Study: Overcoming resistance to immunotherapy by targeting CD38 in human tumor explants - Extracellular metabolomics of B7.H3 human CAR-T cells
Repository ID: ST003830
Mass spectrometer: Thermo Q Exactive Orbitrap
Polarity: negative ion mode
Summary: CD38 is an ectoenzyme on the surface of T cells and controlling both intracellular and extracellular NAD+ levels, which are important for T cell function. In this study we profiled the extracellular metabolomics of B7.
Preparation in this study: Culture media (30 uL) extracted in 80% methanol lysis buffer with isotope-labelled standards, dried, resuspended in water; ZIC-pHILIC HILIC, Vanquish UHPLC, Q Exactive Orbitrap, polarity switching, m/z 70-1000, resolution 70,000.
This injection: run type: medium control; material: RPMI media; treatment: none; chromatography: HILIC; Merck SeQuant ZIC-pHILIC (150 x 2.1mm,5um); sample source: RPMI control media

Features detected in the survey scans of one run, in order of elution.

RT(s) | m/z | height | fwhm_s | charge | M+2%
149 | 175.062 | 1.1e6 | 6 | - | -
149 | 159.067 | 9.8e5 | 5 | - | -
149 | 133.052 | 9.4e5 | 5 | - | -
149 | 118.041 | 8.5e5 | 5 | - | -
149 | 150.067 | 8.3e5 | 8 | - | -
149 | 130.041 | 7.9e5 | 7 | - | -
149 | 162.067 | 7.6e5 | 5 | - | -
149 | 147.067 | 7.1e5 | 6 | - | -
149 | 135.051 | 6.5e5 | 25 | - | -
149 | 186.078 | 6.4e5 | 5 | - | -
149 | 133.041 | 6.4e5 | 28 | - | -
149 | 135.062 | 6.4e5 | 24 | - | -
149 | 120.056 | 6.2e5 | 5 | - | -
149 | 187.062 | 6.2e5 | 6 | - | -
149 | 189.078 | 6.1e5 | 6 | - | -
149 | 161.046 | 6.0e5 | 6 | - | -
149 | 198.078 | 5.8e5 | 6 | - | -
149 | 108.020 | 5.7e5 | 6 | - | -
149 | 105.046 | 5.3e5 | 23 | - | -
149 | 202.073 | 5.3e5 | 7 | - | -
149 | 124.051 | 4.9e5 | 7 | - | -
149 | 160.051 | 4.8e5 | 5 | - | -
149 | 210.078 | 4.7e5 | 5 | - | -
149 | 172.063 | 4.7e5 | 6 | - | -
149 | 214.073 | 4.6e5 | 6 | - | -
149 | 82.041 | 4.5e5 | 5 | - | -
149 | 149.047 | 4.4e5 | 3 | - | -
149 | 225.089 | 4.3e5 | 6 | - | -
149 | 174.067 | 4.2e5 | 15 | - | -
149 | 216.089 | 4.2e5 | 7 | - | -
149 | 229.023 | 4.1e5 | 24 | - | -
149 | 146.072 | 4.0e5 | 7 | - | -
149 | 184.062 | 3.9e5 | 7 | - | -
149 | 201.078 | 3.8e5 | 5 | - | -
149 | 267.098 | 3.7e5 | 27 | - | -
149 | 166.062 | 3.7e5 | 7 | - | -
149 | 370.869 | 3.6e5 | 7 | - | -
149 | 292.891 | 3.5e5 | 7 | - | -
149 | 95.025 | 3.4e5 | 35 | - | -
149 | 135.067 | 3.2e5 | 7 | - | -
149 | 191.082 | 3.2e5 | 18 | - | -
149 | 123.020 | 3.1e5 | 23 | - | -
149 | 194.940 | 3.1e5 | 6 | - | -
149 | 122.967 | 3.1e5 | 52 | - | -
149 | 116.025 | 3.0e5 | 9 | - | -
149 | 146.036 | 3.0e5 | 7 | - | -
149 | 179.057 | 2.8e5 | 5 | - | -
149 | 158.047 | 2.7e5 | 7 | - | -
149 | 191.094 | 2.7e5 | 3 | - | -
150 | 149.001 | 2.4e6 | 12 | - | -
150 | 160.897 | 1.5e6 | 9 | - | -
150 | 162.894 | 1.3e6 | 10 | - | -
150 | 120.901 | 1.1e6 | 10 | - | -
150 | 293.078 | 6.6e5 | 17 | - | -
150 | 232.064 | 4.8e5 | 31 | - | -
150 | 139.051 | 4.7e5 | 15 | - | -
150 | 113.024 | 4.1e5 | 14 | - | -
150 | 164.891 | 4.0e5 | 10 | - | -
150 | 137.024 | 3.1e5 | 16 | - | -
152 | 228.033 | 5.2e5 | 20 | - | -
154 | 263.067 | 4.8e5 | 21 | - | -
154 | 138.019 | 3.9e5 | 23 | - | -
154 | 151.040 | 3.7e5 | 25 | - | -
155 | 171.012 | 2.0e6 | 14 | 1 | -
155 | 74.991 | 4.7e5 | 9 | - | -
156 | 241.073 | 6.6e5 | 20 | - | -
156 | 92.021 | 4.7e5 | 9 | - | -
156 | 143.071 | 4.2e5 | 54 | - | -
156 | 93.019 | 4.0e5 | 9 | - | -
156 | 236.067 | 3.3e5 | 37 | - | -
157 | 144.056 | 2.9e5 | 10 | - | -
158 | 177.078 | 3.3e5 | 12 | - | -
158 | 176.046 | 3.3e5 | 23 | - | -
159 | 355.064 | 4.1e5 | 15 | - | -
159 | 182.082 | 3.8e5 | 30 | - | -
161 | 239.019 | 5.9e5 | 15 | - | -
161 | 197.009 | 2.9e5 | 13 | - | -
163 | 83.014 | 4.8e5 | 12 | - | -
163 | 194.905 | 3.1e5 | 42 | - | -
164 | 132.057 | 1.7e6 | 5 | - | -
164 | 179.046 | 1.6e6 | 51 | - | -
164 | 232.924 | 1.3e6 | 5 | - | -
164 | 121.052 | 9.0e5 | 5 | - | -
164 | 154.947 | 8.4e5 | 5 | - | -
164 | 200.093 | 7.7e5 | 25 | - | -
164 | 163.062 | 6.8e5 | 6 | - | -
164 | 130.041 | 6.0e5 | 5 | - | -
164 | 165.055 | 5.6e5 | 17 | - | -
164 | 214.048 | 3.9e5 | 27 | - | -
164 | 172.098 | 2.8e5 | 35 | - | -
165 | 129.019 | 1.8e6 | 21 | - | -
165 | 154.998 | 9.8e5 | 12 | - | -
165 | 131.071 | 7.4e5 | 28 | - | -
166 | 181.062 | 1.6e6 | 32 | 1 | -
166 | 209.093 | 4.1e5 | 16 | - | -
166 | 393.041 | 4.0e5 | 16 | - | -
166 | 241.119 | 3.0e5 | 34 | - | -
167 | 163.051 | 2.1e6 | 29 | - | -
167 | 139.007 | 1.4e6 | 9 | - | -
167 | 74.025 | 6.9e5 | 27 | - | -
167 | 217.035 | 5.1e5 | 16 | - | -
167 | 321.091 | 4.6e5 | 22 | 1 | 77
167 | 204.051 | 3.9e5 | 20 | - | -
167 | 192.058 | 2.6e5 | 21 | - | -
169 | 212.056 | 5.6e5 | 24 | - | -
171 | 193.062 | 1.9e6 | 18 | 1 | -
171 | 514.157 | 1.4e6 | 49 | 1 | -
171 | 211.072 | 1.3e6 | 16 | 1 | -
171 | 84.009 | 9.1e5 | 23 | - | -
172 | 158.082 | 2.3e6 | 25 | - | -
172 | 139.007 | 1.9e6 | 9 | - | -
172 | 144.030 | 1.7e6 | 17 | 1 | -
172 | 226.018 | 1.6e6 | 12 | - | -
172 | 242.012 | 8.9e5 | 14 | 1 | -
172 | 233.056 | 3.2e5 | 21 | - | -
174 | 105.019 | 8.3e5 | 12 | - | -
176 | 109.029 | 6.4e5 | 12 | - | -
176 | 223.036 | 3.5e5 | 20 | - | -
177 | 98.025 | 1.4e6 | 24 | - | -
177 | 87.009 | 1.1e6 | 10 | - | -
177 | 209.045 | 7.7e5 | 17 | - | -
177 | 165.030 | 5.1e5 | 25 | - | -
177 | 72.009 | 4.4e5 | 8 | - | -
177 | 136.040 | 4.0e5 | 23 | - | -
177 | 247.045 | 3.5e5 | 16 | - | -
178 | 132.056 | 2.6e6 | 6 | - | -
178 | 145.052 | 2.0e6 | 6 | - | -
178 | 121.052 | 1.8e6 | 6 | - | -
178 | 163.062 | 1.7e6 | 6 | - | -
178 | 171.067 | 1.5e6 | 6 | - | -
178 | 137.035 | 1.4e6 | 18 | 1 | -
178 | 116.035 | 1.3e6 | 12 | - | -
178 | 148.051 | 1.2e6 | 7 | - | -
178 | 157.052 | 1.1e6 | 6 | - | -
178 | 136.051 | 1.0e6 | 7 | - | -
178 | 122.036 | 9.9e5 | 7 | - | -
178 | 133.052 | 9.2e5 | 7 | - | -
178 | 159.067 | 9.0e5 | 8 | - | -
178 | 118.041 | 8.9e5 | 6 | - | -
178 | 232.924 | 8.8e5 | 6 | - | -
178 | 134.036 | 8.7e5 | 7 | - | -
178 | 175.062 | 8.3e5 | 6 | - | -
178 | 130.041 | 7.0e5 | 6 | - | -
178 | 147.067 | 6.1e5 | 6 | - | -
178 | 186.078 | 6.1e5 | 8 | - | -
178 | 120.056 | 6.0e5 | 7 | - | -
178 | 202.073 | 5.9e5 | 7 | - | -
178 | 150.067 | 5.7e5 | 7 | - | -
178 | 162.067 | 5.4e5 | 7 | - | -
178 | 198.078 | 5.2e5 | 7 | - | -
178 | 172.063 | 5.1e5 | 8 | - | -
178 | 177.078 | 4.5e5 | 7 | - | -
178 | 160.051 | 4.5e5 | 7 | - | -
178 | 149.047 | 4.4e5 | 6 | - | -
178 | 216.089 | 4.2e5 | 9 | - | -
178 | 187.062 | 4.2e5 | 8 | - | -
178 | 173.083 | 3.9e5 | 9 | - | -
178 | 201.078 | 3.6e5 | 6 | - | -
178 | 166.062 | 3.6e5 | 15 | - | -
178 | 228.088 | 3.6e5 | 7 | - | -
178 | 126.002 | 3.3e5 | 17 | - | -
178 | 91.055 | 3.2e5 | 16 | - | -
178 | 174.067 | 3.0e5 | 7 | - | -
178 | 194.049 | 3.0e5 | 17 | - | -
178 | 155.046 | 2.9e5 | 13 | - | -
178 | 173.046 | 2.9e5 | 8 | - | -
178 | 110.036 | 2.9e5 | 18 | - | -
178 | 164.083 | 2.9e5 | 10 | - | -
178 | 249.088 | 2.8e5 | 22 | - | -
178 | 185.045 | 2.8e5 | 23 | - | -
178 | 152.046 | 2.7e5 | 5 | - | -
178 | 210.078 | 2.7e5 | 15 | - | -
178 | 164.046 | 2.6e5 | 9 | - | -
179 | 125.035 | 2.5e6 | 13 | 1 | -
179 | 123.056 | 2.4e6 | 24 | 1 | -
179 | 241.083 | 1.3e6 | 15 | 1 | -
179 | 153.067 | 1.0e6 | 30 | - | -
179 | 223.072 | 5.6e5 | 29 | - | -
179 | 156.066 | 5.0e5 | 23 | - | -
179 | 172.025 | 3.9e5 | 16 | - | -
179 | 199.108 | 3.8e5 | 24 | - | -
180 | 200.033 | 6.2e5 | 17 | - | -
180 | 203.083 | 2.6e5 | 17 | - | -
181 | 144.045 | 7.4e5 | 17 | - | -
181 | 191.046 | 7.3e5 | 33 | - | -
182 | 203.002 | 3.6e5 | 10 | - | -
182 | 364.078 | 3.5e5 | 17 | - | -
184 | 151.051 | 2.9e6 | 22 | 1 | -
184 | 238.035 | 4.6e5 | 13 | - | -
184 | 258.007 | 4.4e5 | 13 | - | -
184 | 188.093 | 3.5e5 | 21 | - | -
184 | 595.139 | 2.7e5 | 12 | 1 | -
185 | 188.035 | 9.9e5 | 15 | - | -
185 | 162.056 | 5.0e5 | 22 | - | -
186 | 139.051 | 1.3e6 | 7 | 1 | -
186 | 423.123 | 9.8e5 | 24 | 1 | -
186 | 210.060 | 4.3e5 | 37 | - | -
186 | 165.019 | 4.0e5 | 44 | - | -
186 | 178.042 | 3.9e5 | 18 | - | -
186 | 186.040 | 3.9e5 | 13 | - | -
